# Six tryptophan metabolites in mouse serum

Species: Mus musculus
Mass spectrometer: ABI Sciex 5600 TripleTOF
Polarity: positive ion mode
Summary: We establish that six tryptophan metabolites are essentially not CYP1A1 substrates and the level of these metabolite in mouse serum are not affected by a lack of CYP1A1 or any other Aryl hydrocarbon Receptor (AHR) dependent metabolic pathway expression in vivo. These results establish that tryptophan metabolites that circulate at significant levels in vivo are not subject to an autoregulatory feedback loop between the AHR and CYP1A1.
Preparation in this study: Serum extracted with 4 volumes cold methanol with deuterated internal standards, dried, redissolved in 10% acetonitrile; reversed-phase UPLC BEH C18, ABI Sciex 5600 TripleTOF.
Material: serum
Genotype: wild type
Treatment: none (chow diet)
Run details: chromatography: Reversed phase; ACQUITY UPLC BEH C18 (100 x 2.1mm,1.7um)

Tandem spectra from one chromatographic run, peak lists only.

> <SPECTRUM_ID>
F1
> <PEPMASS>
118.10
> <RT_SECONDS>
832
Mass	INTENSITY (%)
76.9343	9
72.9384	4
61.9332	1
61.9254	1
59.9277	9
59.0771	2
59.0725	13
58.0645	100
57.9352	1
$$$$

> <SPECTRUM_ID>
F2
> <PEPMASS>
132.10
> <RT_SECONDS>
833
Mass	INTENSITY (%)
103.9610	30
102.9552	6
62.9289	100
61.9233	21
$$$$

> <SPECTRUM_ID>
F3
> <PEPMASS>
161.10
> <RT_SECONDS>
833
Mass	INTENSITY (%)
161.1002	71
146.0811	100
145.0767	17
133.1000	16
133.0642	40
128.0564	31
105.0743	7
91.0590	81
$$$$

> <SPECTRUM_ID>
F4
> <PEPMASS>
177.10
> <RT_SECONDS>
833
Mass	INTENSITY (%)
149.0255	51
135.9281	73
91.0580	40
91.0499	100
$$$$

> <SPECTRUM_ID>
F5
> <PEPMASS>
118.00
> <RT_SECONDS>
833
Mass	INTENSITY (%)
76.9319	16
61.9267	10
59.9298	13
59.0738	31
58.0651	100
$$$$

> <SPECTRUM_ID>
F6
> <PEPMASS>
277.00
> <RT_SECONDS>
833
Mass	INTENSITY (%)
189.1658	88
156.0941	40
151.1023	78
145.0979	38
141.0668	76
135.1221	74
109.0969	100
91.0546	30
81.0680	57
57.0692	24
$$$$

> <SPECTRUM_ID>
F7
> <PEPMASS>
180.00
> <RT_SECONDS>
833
Mass	INTENSITY (%)
180.1815	100
$$$$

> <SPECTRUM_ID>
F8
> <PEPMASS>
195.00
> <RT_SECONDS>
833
Mass	INTENSITY (%)
170.8285	14
167.0686	100
163.0762	57
149.0658	18
149.0537	8
121.0263	52
97.8894	11
95.0488	74
79.0517	12
77.0378	59
$$$$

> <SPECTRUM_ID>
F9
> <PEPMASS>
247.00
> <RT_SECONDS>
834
Mass	INTENSITY (%)
229.1379	100
165.0869	32
105.0692	34
$$$$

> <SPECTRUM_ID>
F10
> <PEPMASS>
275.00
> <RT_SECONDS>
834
Mass	INTENSITY (%)
275.2741	75
275.1676	50
275.1524	75
275.0974	100
$$$$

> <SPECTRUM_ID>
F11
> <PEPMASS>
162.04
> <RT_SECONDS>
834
Mass	INTENSITY (%)
146.0946	19
116.0702	35
73.0279	100
70.0648	9
$$$$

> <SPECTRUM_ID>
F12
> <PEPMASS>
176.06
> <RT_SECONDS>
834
Mass	INTENSITY (%)
146.0958	100
$$$$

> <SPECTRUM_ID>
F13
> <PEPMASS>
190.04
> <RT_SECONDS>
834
Mass	INTENSITY (%)
130.0639	100
$$$$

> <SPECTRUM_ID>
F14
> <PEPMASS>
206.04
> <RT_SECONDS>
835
Mass	INTENSITY (%)
73.0269	100
$$$$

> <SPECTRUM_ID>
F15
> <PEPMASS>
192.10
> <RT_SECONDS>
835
Mass	INTENSITY (%)
190.0740	61
166.0651	100
140.0583	13
$$$$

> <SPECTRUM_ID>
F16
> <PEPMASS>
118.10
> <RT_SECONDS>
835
Mass	INTENSITY (%)
76.9299	4
59.9343	38
59.0728	19
58.0653	100
$$$$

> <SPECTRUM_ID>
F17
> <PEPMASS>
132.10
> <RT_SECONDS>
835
Mass	INTENSITY (%)
103.9486	18
62.9278	100
$$$$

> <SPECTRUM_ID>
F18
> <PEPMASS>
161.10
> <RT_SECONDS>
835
Mass	INTENSITY (%)
118.0364	29
105.0676	54
89.0366	100
65.0370	21
$$$$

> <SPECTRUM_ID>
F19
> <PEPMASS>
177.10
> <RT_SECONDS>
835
Mass	INTENSITY (%)
159.0787	17
149.0197	100
117.0654	15
91.0511	26
$$$$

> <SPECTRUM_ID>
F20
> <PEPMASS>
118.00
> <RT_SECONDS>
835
Mass	INTENSITY (%)
76.9342	13
59.9262	14
59.0728	38
58.0658	100
$$$$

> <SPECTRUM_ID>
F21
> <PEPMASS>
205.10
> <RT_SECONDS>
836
Mass	INTENSITY (%)
123.0808	100
$$$$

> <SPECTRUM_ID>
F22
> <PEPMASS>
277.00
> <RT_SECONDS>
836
Mass	INTENSITY (%)
277.2081	80
277.1165	100
$$$$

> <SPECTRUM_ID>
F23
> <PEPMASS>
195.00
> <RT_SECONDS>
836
Mass	INTENSITY (%)
167.0690	100
153.0307	11
149.0571	52
121.0275	37
95.0474	29
91.0498	17
77.0384	30
65.0444	27
51.0216	3
$$$$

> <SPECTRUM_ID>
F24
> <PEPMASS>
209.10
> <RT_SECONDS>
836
Mass	INTENSITY (%)
209.1654	25
209.1596	100
$$$$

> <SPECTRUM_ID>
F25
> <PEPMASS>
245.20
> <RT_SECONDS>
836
Mass	INTENSITY (%)
228.1653	100
$$$$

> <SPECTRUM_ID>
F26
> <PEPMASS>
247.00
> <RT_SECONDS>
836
Mass	INTENSITY (%)
91.0572	100
$$$$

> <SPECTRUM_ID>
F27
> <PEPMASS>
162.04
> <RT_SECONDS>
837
Mass	INTENSITY (%)
146.0934	23
134.0821	22
116.0679	99
73.0269	100
$$$$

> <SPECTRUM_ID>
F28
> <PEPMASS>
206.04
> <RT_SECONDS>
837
Mass	INTENSITY (%)
124.0862	100
$$$$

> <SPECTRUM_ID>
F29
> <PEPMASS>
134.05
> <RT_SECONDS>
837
Mass	INTENSITY (%)
134.0519	100
64.9261	58
$$$$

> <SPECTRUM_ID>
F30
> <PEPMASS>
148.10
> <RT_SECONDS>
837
Mass	INTENSITY (%)
148.0818	100
$$$$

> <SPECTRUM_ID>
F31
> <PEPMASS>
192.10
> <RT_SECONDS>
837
Mass	INTENSITY (%)
190.0766	100
$$$$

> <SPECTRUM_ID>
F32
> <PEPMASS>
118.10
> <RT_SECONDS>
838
Mass	INTENSITY (%)
72.9396	13
59.9328	8
59.0722	41
58.0646	100
$$$$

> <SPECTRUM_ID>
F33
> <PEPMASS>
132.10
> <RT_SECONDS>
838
Mass	INTENSITY (%)
103.9552	45
62.9276	100
61.9270	14
$$$$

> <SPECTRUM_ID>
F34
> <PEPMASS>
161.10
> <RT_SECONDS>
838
Mass	INTENSITY (%)
161.1030	100
133.0755	17
133.0650	8
129.0703	24
115.0585	23
103.0540	7
91.0579	14
77.0392	9
$$$$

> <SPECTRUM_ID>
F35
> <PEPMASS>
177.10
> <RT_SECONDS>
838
Mass	INTENSITY (%)
149.0238	100
121.0289	18
59.0487	25
$$$$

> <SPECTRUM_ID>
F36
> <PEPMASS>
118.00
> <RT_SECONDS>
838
Mass	INTENSITY (%)
59.9290	33
59.0734	34
58.0652	100
$$$$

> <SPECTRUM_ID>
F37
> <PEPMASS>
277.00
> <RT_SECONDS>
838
Mass	INTENSITY (%)
235.1554	100
133.1000	38
$$$$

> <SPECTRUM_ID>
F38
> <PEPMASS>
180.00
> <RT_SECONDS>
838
Mass	INTENSITY (%)
180.1644	100
180.1416	22
$$$$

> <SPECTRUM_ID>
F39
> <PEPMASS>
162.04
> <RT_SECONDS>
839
Mass	INTENSITY (%)
143.9594	20
116.0651	6
73.0287	100
$$$$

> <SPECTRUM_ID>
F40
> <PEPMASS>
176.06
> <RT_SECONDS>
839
Mass	INTENSITY (%)
118.0811	100
$$$$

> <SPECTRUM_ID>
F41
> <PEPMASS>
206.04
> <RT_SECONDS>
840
Mass	INTENSITY (%)
150.0275	30
124.0808	100
123.0833	95
$$$$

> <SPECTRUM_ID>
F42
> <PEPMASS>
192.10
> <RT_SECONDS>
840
Mass	INTENSITY (%)
91.0577	100
$$$$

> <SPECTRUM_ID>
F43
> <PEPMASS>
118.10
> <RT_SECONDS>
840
Mass	INTENSITY (%)
89.9308	6
76.9315	38
72.9387	3
71.9299	3
61.9280	13
59.9302	24
59.0808	5
59.0725	20
58.0644	100
57.8961	3
$$$$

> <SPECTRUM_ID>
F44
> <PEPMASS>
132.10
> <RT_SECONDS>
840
Mass	INTENSITY (%)
103.9533	56
65.2451	16
62.9282	100
61.9268	39
$$$$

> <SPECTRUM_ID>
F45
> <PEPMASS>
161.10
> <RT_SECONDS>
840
Mass	INTENSITY (%)
146.0892	18
133.0646	100
117.0709	6
116.0666	16
115.0527	14
91.0557	12
79.0549	18
77.0385	31
$$$$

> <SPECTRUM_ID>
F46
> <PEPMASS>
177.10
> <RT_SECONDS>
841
Mass	INTENSITY (%)
159.0808	24
149.0199	64
135.9389	22
135.9252	100
121.0243	31
119.0818	31
94.9002	18
91.0505	54
65.0408	31
$$$$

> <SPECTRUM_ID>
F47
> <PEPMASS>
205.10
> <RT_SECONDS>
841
Mass	INTENSITY (%)
149.0966	6
147.1146	6
145.0988	4
123.0805	100
121.1017	8
105.0722	9
93.0720	8
91.0552	11
84.9596	3
$$$$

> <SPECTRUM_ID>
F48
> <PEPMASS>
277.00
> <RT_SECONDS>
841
Mass	INTENSITY (%)
256.0309	12
221.1154	70
203.1056	64
179.1055	21
161.0942	100
133.1006	27
123.0805	17
115.0484	12
105.0675	12
77.0360	17
$$$$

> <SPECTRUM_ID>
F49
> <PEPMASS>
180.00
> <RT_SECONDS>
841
Mass	INTENSITY (%)
108.0799	100
$$$$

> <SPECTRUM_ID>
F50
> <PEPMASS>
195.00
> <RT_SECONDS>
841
Mass	INTENSITY (%)
177.0878	12
167.0693	100
163.0795	10
163.0717	12
149.0601	42
121.0277	57
95.0480	60
93.0334	7
77.0372	28
65.0402	15
$$$$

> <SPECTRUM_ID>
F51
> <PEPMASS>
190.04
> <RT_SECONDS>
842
Mass	INTENSITY (%)
172.1134	100
$$$$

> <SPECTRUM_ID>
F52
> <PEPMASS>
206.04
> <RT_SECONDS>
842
Mass	INTENSITY (%)
124.0863	100
123.0813	44
123.0739	26
112.9897	17
94.0743	23
73.0265	27
$$$$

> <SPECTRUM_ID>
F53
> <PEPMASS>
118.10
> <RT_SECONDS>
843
Mass	INTENSITY (%)
76.9324	11
72.9373	10
61.9299	3
61.9267	8
59.9338	6
59.9274	3
59.0726	26
58.0638	100
55.9322	4
$$$$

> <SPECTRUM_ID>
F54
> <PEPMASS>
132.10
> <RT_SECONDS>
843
Mass	INTENSITY (%)
103.9539	58
62.9271	100
61.9266	31
$$$$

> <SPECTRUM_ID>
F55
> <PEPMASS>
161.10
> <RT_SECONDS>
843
Mass	INTENSITY (%)
133.0978	14
133.0629	100
119.0842	7
115.0510	27
105.0701	12
91.0568	46
79.0555	11
77.0366	11
$$$$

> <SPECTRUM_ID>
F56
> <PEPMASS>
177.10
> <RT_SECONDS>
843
Mass	INTENSITY (%)
149.0248	100
135.9325	36
135.9223	18
94.8983	89
91.0493	49
65.0372	33
$$$$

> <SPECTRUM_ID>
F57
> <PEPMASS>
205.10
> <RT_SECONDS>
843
Mass	INTENSITY (%)
187.1467	2
157.1003	2
145.0977	3
123.0788	100
119.0872	12
105.0658	4
95.0826	12
91.0541	2
77.0341	3
67.0546	7
$$$$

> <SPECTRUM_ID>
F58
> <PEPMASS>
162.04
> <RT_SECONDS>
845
Mass	INTENSITY (%)
146.0939	6
143.9625	11
134.0674	7
116.0774	25
116.0687	38
73.0281	100
70.0639	16
57.9330	2
$$$$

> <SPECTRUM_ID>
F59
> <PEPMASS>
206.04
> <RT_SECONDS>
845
Mass	INTENSITY (%)
124.0846	100
123.0788	80
$$$$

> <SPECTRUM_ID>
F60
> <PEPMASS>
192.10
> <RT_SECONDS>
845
Mass	INTENSITY (%)
192.1800	33
192.1654	67
192.0920	100
$$$$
